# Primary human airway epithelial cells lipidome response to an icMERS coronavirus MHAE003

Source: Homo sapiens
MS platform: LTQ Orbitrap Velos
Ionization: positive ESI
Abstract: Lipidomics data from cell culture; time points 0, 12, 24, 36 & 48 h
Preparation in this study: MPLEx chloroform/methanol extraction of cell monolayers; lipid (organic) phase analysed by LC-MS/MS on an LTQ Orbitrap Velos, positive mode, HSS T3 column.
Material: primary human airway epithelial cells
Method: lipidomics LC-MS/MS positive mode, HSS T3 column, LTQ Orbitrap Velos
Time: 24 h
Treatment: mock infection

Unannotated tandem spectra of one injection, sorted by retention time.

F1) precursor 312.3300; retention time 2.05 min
[109.1398,0.125] [136.0804,0.040] [183.1424,0.076] [186.7724,0.036] [188.1076,0.065] [189.1004,0.065] [198.1961,0.044] [226.2440,0.050] [240.1752,0.030] [242.0777,0.078] [243.1089,0.071] [246.2641,0.033] [248.2805,0.074] [252.0553,0.076] [253.3135,0.440] [254.2778,0.086] [267.2687,0.201] [268.2509,0.071] [269.1758,0.042] [270.3396,0.199] [271.2293,0.050] [276.2741,0.368] [283.0781,0.107] [285.1526,0.123] [294.3174,1.000] [295.3068,0.377]

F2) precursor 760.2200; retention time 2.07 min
[267.2385,0.053] [279.2775,0.052] [281.1688,0.666] [282.2324,0.539] [283.1630,0.647] [297.3271,0.055] [299.2726,0.063] [301.2218,0.201] [341.1470,0.122] [342.2354,0.049] [343.1996,0.138] [355.2861,0.299] [357.1126,0.111] [415.2119,0.180] [417.2576,0.066] [429.3674,0.683] [430.2909,0.287] [431.2257,0.726] [432.1525,0.046] [446.4501,0.086] [503.2935,0.452] [504.3159,0.532] [505.2892,1.000] [575.7562,0.323] [579.3788,0.046] [629.9052,0.048] [632.3958,0.106] [639.5201,0.054] [662.2908,0.051] [675.3617,0.056] [685.3137,0.146] [687.2711,0.129] [700.2723,0.088] [741.5865,0.164] [742.7430,0.443] [743.5262,0.131]

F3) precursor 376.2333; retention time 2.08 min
[156.0446,0.819] [296.8624,1.000] [314.8738,0.905] [346.9968,0.336]

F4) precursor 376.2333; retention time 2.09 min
[147.1765,0.058] [153.1605,0.129] [158.9480,0.034] [165.1564,0.065] [167.2063,0.049] [169.1393,0.068] [239.2165,0.040] [247.1881,0.153] [257.2733,0.100] [260.8394,0.036] [278.3239,0.111] [279.1370,0.144] [287.0261,0.037] [288.0258,0.056] [289.3501,0.067] [305.3213,0.037] [307.2040,0.075] [313.3729,0.047] [314.2625,0.060] [317.0627,0.381] [317.9452,0.116] [319.2254,0.128] [331.3390,0.101] [332.1835,0.087] [333.1572,0.171] [334.0921,0.110] [335.1087,0.071] [336.1476,0.091] [341.0966,0.239] [341.8930,0.112] [359.2223,1.000] [360.2181,0.424] [367.8770,0.077]

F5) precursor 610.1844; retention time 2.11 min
[149.0448,0.157] [167.0553,0.057] [221.0840,0.241] [239.0945,0.166] [281.0510,0.108] [285.0095,0.271] [299.0616,0.214] [344.9758,0.049] [355.0697,1.000] [400.9847,0.091] [415.0362,0.096] [418.9954,0.085]

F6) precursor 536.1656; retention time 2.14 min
[149.0448,0.471] [167.0554,0.190] [221.0839,0.111] [223.0635,0.101] [239.0947,0.067] [281.0511,0.541] [299.0617,1.000] [341.0179,0.078] [344.9761,0.203] [359.0285,0.156] [415.0364,0.465]

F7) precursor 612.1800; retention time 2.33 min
[149.0448,0.220] [151.0411,0.052] [167.0550,0.062] [221.0839,0.216] [222.0846,0.056] [223.0808,0.104] [225.0420,0.038] [239.0948,0.142] [240.0954,0.032] [241.0911,0.080] [281.0516,0.103] [282.0511,0.048] [283.0478,0.071] [285.0094,0.253] [286.0098,0.123] [287.0064,0.221] [299.0616,0.187] [300.0623,0.079] [301.0588,0.155] [344.9762,0.033] [346.9713,0.051] [355.0696,0.601] [356.0703,0.419] [357.0673,1.000] [400.9871,0.035] [402.9827,0.147] [417.0345,0.123] [418.9968,0.031] [419.9968,0.031] [420.9927,0.074]

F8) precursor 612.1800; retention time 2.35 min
[221.1520,0.076] [223.2468,0.047] [281.1823,0.040] [283.2048,0.070] [355.2028,0.735] [356.1724,0.525] [357.1667,1.000] [357.8353,0.105] [371.1996,0.055] [373.3554,0.098] [552.2747,0.038] [579.2593,0.133] [594.1653,0.060] [595.2380,0.147]

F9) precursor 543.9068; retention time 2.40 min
[241.0605,0.100] [267.3328,0.096] [273.2868,0.093] [339.2912,0.140] [355.2550,0.090] [403.1619,0.129] [422.0459,0.102] [423.0219,0.121] [440.3749,0.210] [442.9700,0.109] [455.4258,0.436] [456.4905,0.147] [457.1772,0.159] [459.4737,0.187] [464.0330,0.291] [468.3077,0.148] [474.9507,0.128] [480.2983,0.131] [481.3433,0.529] [482.2798,0.208] [483.9720,0.649] [484.8560,0.110] [486.8307,0.130] [487.6901,0.244] [490.3028,0.269] [498.3410,0.216] [499.2034,0.836] [500.3922,0.188] [501.2160,0.171] [509.5296,0.276] [515.9580,0.286] [522.7796,0.282] [525.7805,0.729] [526.4389,1.000] [527.2548,0.912] [534.9384,0.166]

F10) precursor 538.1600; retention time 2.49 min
[149.0449,0.822] [150.0437,0.087] [151.0415,0.203] [167.0553,0.301] [168.0556,0.050] [169.0521,0.075] [221.0840,0.123] [223.0656,0.109] [224.0620,0.034] [225.0578,0.065] [239.0953,0.060] [241.0920,0.041] [281.0512,0.464] [282.0521,0.192] [283.0485,0.533] [299.0616,0.935] [300.0629,0.433] [301.0590,1.000] [341.0191,0.038] [343.0197,0.069] [344.9753,0.140] [345.9760,0.104] [346.9736,0.332] [357.0662,0.034] [359.0283,0.081] [360.0308,0.076] [361.0269,0.200] [415.0365,0.076] [416.0364,0.122] [417.0343,0.868] [505.1053,0.065]

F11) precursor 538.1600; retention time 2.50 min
[281.1046,0.094] [282.0856,0.052] [283.1156,0.113] [505.1715,0.385] [519.4459,0.032] [520.5203,0.110] [521.2457,1.000]

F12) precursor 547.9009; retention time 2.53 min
[161.2015,0.095] [203.1796,0.091] [258.7151,0.068] [262.1395,0.082] [299.3554,0.073] [301.2687,0.086] [330.3614,0.108] [339.2805,0.135] [343.4041,0.116] [359.2852,0.081] [371.4191,0.118] [375.4553,0.084] [377.2945,0.109] [393.7046,0.075] [418.4197,0.165] [425.3048,0.072] [429.3836,0.083] [432.3941,0.084] [433.2956,0.175] [450.2823,0.396] [454.3748,0.101] [466.3091,0.170] [467.5118,0.392] [476.7672,0.073] [485.4688,0.869] [487.5805,0.178] [488.8160,0.191] [489.9300,0.126] [502.4443,0.149] [503.5861,0.241] [507.4772,0.200] [512.4642,0.127] [513.4803,0.164] [529.6978,0.888] [530.6891,1.000] [531.5071,0.581]

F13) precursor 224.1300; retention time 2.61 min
[148.1160,0.084] [178.1897,0.411] [181.1200,0.092] [195.2210,0.079] [196.1697,0.100] [206.1718,1.000]

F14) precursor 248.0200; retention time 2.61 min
[95.0936,0.258] [159.0652,1.000] [167.0856,0.208] [171.1667,0.213] [200.1086,0.218] [214.1701,0.203] [225.0441,0.227] [230.1035,0.236] [241.2993,0.289]

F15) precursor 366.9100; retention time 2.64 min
[116.0709,0.058] [160.0425,1.000] [172.0299,0.056] [179.8385,0.058] [185.7997,0.058] [208.0973,0.095] [217.0639,0.317] [220.0425,0.095] [234.0561,0.059] [251.9148,0.117] [269.9250,0.360] [325.7612,0.073] [335.1054,0.362]

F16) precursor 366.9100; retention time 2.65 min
[137.1319,0.049] [160.0658,0.559] [174.0678,0.039] [249.1941,0.051] [252.0460,0.036] [269.0487,0.996] [270.0110,0.233] [275.3072,0.044] [277.1437,0.060] [287.0851,0.044] [301.3099,0.058] [303.2523,0.049] [306.2318,0.040] [309.1567,0.127] [322.0132,0.040] [323.2697,0.143] [331.3466,0.135] [335.2556,0.126] [340.1743,0.109] [349.2801,1.000] [350.0633,0.434] [357.8093,0.052] [358.7360,0.046]

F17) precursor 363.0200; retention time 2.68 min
[136.1413,0.140] [137.1583,0.091] [149.1202,0.186] [195.0894,0.086] [201.1327,0.054] [226.0388,0.042] [239.1783,0.056] [247.1658,1.000] [248.0999,0.079] [258.2812,0.046] [263.2679,0.033] [265.2062,0.245] [265.8408,0.065] [281.3257,0.046] [299.2571,0.055] [300.2459,0.197] [303.3018,0.073] [305.2329,0.135] [306.0550,0.053] [307.1679,0.138] [317.2609,0.178] [318.3421,0.120] [319.1546,0.054] [321.3230,0.071] [328.3167,0.110] [330.1052,0.062] [344.3177,0.151] [345.3997,0.916] [346.3113,0.338] [354.3225,0.062] [355.0316,0.036]

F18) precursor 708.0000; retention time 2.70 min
[321.3627,0.065] [458.3174,0.048] [507.4657,0.102] [523.4170,0.045] [530.4777,0.053] [548.5062,0.080] [555.3911,0.059] [571.3599,0.062] [572.5032,0.053] [577.6228,0.056] [583.5428,0.045] [589.5765,0.069] [596.4913,0.119] [607.6202,0.215] [608.3574,0.048] [609.6677,0.126] [610.4295,0.146] [613.1141,0.055] [618.3364,0.073] [628.4848,0.067] [644.5917,0.091] [645.5883,0.137] [650.7111,0.069] [652.5398,0.095] [655.7181,0.045] [663.0342,0.096] [663.7872,1.000] [664.6464,0.082] [672.5562,0.162] [673.5913,0.095] [677.5339,0.107] [689.4948,0.201] [690.5283,0.298] [691.5746,0.815] [699.4937,0.303] [700.1356,0.100]

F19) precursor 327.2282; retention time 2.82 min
[133.1190,0.246] [177.2205,0.159] [211.1645,0.045] [225.1994,0.084] [239.2745,0.054] [251.2734,0.162] [253.1248,0.066] [267.3173,0.061] [269.3156,0.047] [271.3042,0.498] [281.3387,0.120] [282.2853,0.052] [283.2902,0.117] [291.3633,0.063] [295.3650,0.053] [309.3163,1.000] [310.3291,0.112]

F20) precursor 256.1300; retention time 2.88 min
[156.1385,0.119] [174.1490,1.000] [256.1318,0.239]

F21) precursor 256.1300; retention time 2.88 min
[158.1997,0.052] [174.1835,1.000] [174.8102,0.137] [192.2447,0.034] [237.2295,0.068] [238.2482,0.231] [239.2018,0.061]

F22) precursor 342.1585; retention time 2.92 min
[213.0930,0.242] [281.2794,0.075] [286.2646,0.049] [296.2857,0.042] [297.2856,0.190] [306.2831,0.033] [324.3226,0.453] [325.2776,1.000]

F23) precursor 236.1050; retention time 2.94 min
[97.0888,0.290] [150.0316,0.036] [154.1227,0.031] [177.0550,0.031] [178.0628,0.530] [190.0629,0.017] [218.1167,0.018] [219.1019,0.356] [236.1047,1.000]

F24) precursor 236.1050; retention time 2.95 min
[154.1781,0.070] [178.1099,0.046] [193.1753,0.030] [217.2015,0.135] [218.2052,0.180] [219.1481,1.000]

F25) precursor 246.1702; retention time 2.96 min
[95.0855,0.035] [97.0649,0.248] [109.0098,0.032] [109.1012,0.074] [115.0754,1.000] [123.1170,0.053] [124.1115,0.044] [125.0961,0.044] [130.0855,0.049] [142.1230,0.118] [144.1022,0.085] [146.0808,0.141] [147.1180,0.041] [149.1330,0.048] [153.0903,0.046] [165.1272,0.094] [168.1019,0.049] [169.0859,0.045] [171.1021,0.060] [183.1012,0.051] [183.1382,0.137] [187.0970,0.061] [190.0346,0.090] [211.0955,0.043] [211.1339,0.061] [228.0992,0.092] [228.1238,0.097] [228.1557,0.043] [229.1450,0.057] [230.0388,0.032] [246.1677,0.605]

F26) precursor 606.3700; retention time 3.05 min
[571.6219,0.058] [588.6031,0.072] [589.5353,1.000] [598.0118,0.673] [598.6317,0.049]

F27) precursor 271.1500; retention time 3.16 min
[113.1083,0.040] [169.1290,0.086] [179.1648,0.049] [197.1962,0.137] [209.2190,0.032] [211.2351,0.096] [215.1651,0.078] [225.2357,1.000] [228.2900,0.037] [229.1989,0.047] [234.1373,0.034] [235.2637,0.130] [253.2326,0.930] [254.3214,0.199]

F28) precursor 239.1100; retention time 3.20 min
[89.1002,0.230] [133.0713,1.000] [177.1344,0.341] [177.8236,0.035] [179.2166,0.169] [195.2324,0.132] [197.0854,0.170] [221.1653,0.314] [222.0879,0.035]

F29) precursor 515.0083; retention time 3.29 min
[104.9925,0.376] [186.9954,1.000] [268.9986,0.581]

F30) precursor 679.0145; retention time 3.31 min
[104.9924,0.386] [186.9953,1.000] [268.9986,0.753]

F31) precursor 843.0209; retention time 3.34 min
[515.1548,0.213] [597.2128,0.055] [677.4987,0.030] [679.2225,1.000] [761.1785,0.365]

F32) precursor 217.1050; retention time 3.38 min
[97.0075,0.095] [98.1189,1.000] [112.1096,0.051] [113.1169,0.420] [135.1412,0.067] [153.1349,0.099] [156.1845,0.360] [157.1112,0.104] [187.0576,0.313] [199.2326,0.419]

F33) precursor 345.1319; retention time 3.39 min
[104.9924,0.213] [123.0416,0.373] [125.0213,0.015] [128.9535,0.076] [137.0572,0.263] [138.0650,0.016] [139.0730,0.080] [153.0884,0.028] [155.0674,0.069] [164.9203,0.076] [165.0520,0.034] [179.0679,0.081] [180.8953,0.025] [181.0838,0.056] [183.0629,0.058] [195.0993,0.028] [197.0781,0.397] [199.0361,0.053] [211.0939,0.039] [213.0521,0.229] [213.1094,0.209] [255.1205,0.062] [262.9811,0.149] [271.0966,0.497] [271.1511,0.116] [285.1673,0.056] [345.1273,1.000]

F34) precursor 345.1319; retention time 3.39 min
[123.0968,0.103] [137.0779,0.117] [139.0587,0.036] [155.1559,0.049] [179.1558,0.040] [181.1288,0.040] [183.1674,0.040] [197.1611,0.127] [199.1913,0.042] [211.2058,0.050] [213.1450,0.275] [214.0786,0.037] [255.3008,0.067] [263.1635,0.047] [271.1948,1.000] [271.8985,0.038] [285.2372,0.081] [327.2569,0.035]

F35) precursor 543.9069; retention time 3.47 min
[195.2122,0.076] [199.2405,0.069] [225.1570,0.120] [243.2745,0.061] [271.1645,0.093] [280.3126,0.060] [309.2513,0.060] [311.2459,0.102] [325.2842,0.067] [327.3665,0.116] [339.2735,0.063] [349.3185,0.084] [372.2479,0.066] [375.2047,0.074] [393.4417,0.184] [397.3007,0.067] [424.3510,0.070] [438.1532,0.093] [439.2137,0.062] [445.4334,0.062] [455.3942,0.089] [456.3829,0.062] [482.2246,0.110] [483.3303,0.085] [485.4622,0.086] [499.3918,0.763] [500.3385,0.324] [504.0988,0.069] [509.5215,0.145] [511.9738,0.170] [524.7640,0.147] [525.5511,0.485] [526.3237,0.536] [527.3284,1.000] [528.1873,0.093] [535.7375,0.124]

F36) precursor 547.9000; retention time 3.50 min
[171.1455,0.140] [231.2409,0.058] [253.1595,0.053] [255.2635,0.053] [267.3282,0.081] [305.2045,0.076] [321.2158,0.066] [333.2887,0.050] [341.3098,0.081] [346.7095,0.089] [348.3856,0.100] [353.2642,0.094] [359.3250,0.082] [397.3315,0.064] [402.2456,0.050] [417.3631,0.112] [420.3340,0.059] [435.3264,0.070] [455.3406,0.077] [462.9656,0.102] [473.3158,0.118] [486.2401,0.080] [488.1678,0.092] [489.7946,0.181] [491.0072,0.051] [503.4507,0.130] [504.2358,0.136] [516.3521,0.268] [526.5016,0.113] [528.0787,0.075] [529.4055,0.360] [530.4058,0.772] [531.3832,1.000] [538.2283,0.053] [538.9986,0.088] [539.7114,0.135]

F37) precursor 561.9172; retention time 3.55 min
[207.0950,0.031] [295.3407,0.035] [363.2705,0.041] [429.3698,0.048] [442.2442,0.054] [464.1928,0.105] [476.9817,0.032] [490.9525,0.031] [500.3546,0.036] [503.7347,0.031] [505.5058,0.046] [517.8770,0.056] [530.0202,1.000] [533.4172,0.031] [540.3082,0.074] [544.1404,0.577] [545.3066,0.409] [548.1790,0.103] [553.2590,0.100] [553.9272,0.038]

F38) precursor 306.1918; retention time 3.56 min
[106.9194,0.044] [109.0631,0.034] [128.9534,0.073] [164.9209,1.000] [174.0383,0.140] [226.8856,0.106] [288.8553,0.044]

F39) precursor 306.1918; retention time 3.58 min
[143.1464,0.128] [148.1835,0.069] [158.2067,0.108] [167.1915,0.076] [171.1877,0.084] [174.1856,0.035] [218.1253,0.058] [232.2571,0.313] [236.2478,0.046] [243.2124,0.344] [244.2676,0.046] [246.3000,0.057] [261.2654,0.138] [274.2962,0.104] [275.0900,0.039] [278.2740,0.099] [288.2578,1.000] [289.3062,0.333]

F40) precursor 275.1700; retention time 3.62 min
[131.1737,0.036] [140.1392,0.042] [175.2048,0.110] [176.0765,0.058] [201.1914,0.188] [205.1526,0.169] [207.1191,0.063] [212.1604,0.083] [213.1826,0.058] [215.2256,0.084] [217.0011,0.070] [229.1667,0.180] [232.7327,0.071] [240.2968,0.136] [243.2017,0.103] [245.9386,0.057] [247.2758,0.078] [257.2777,1.000]
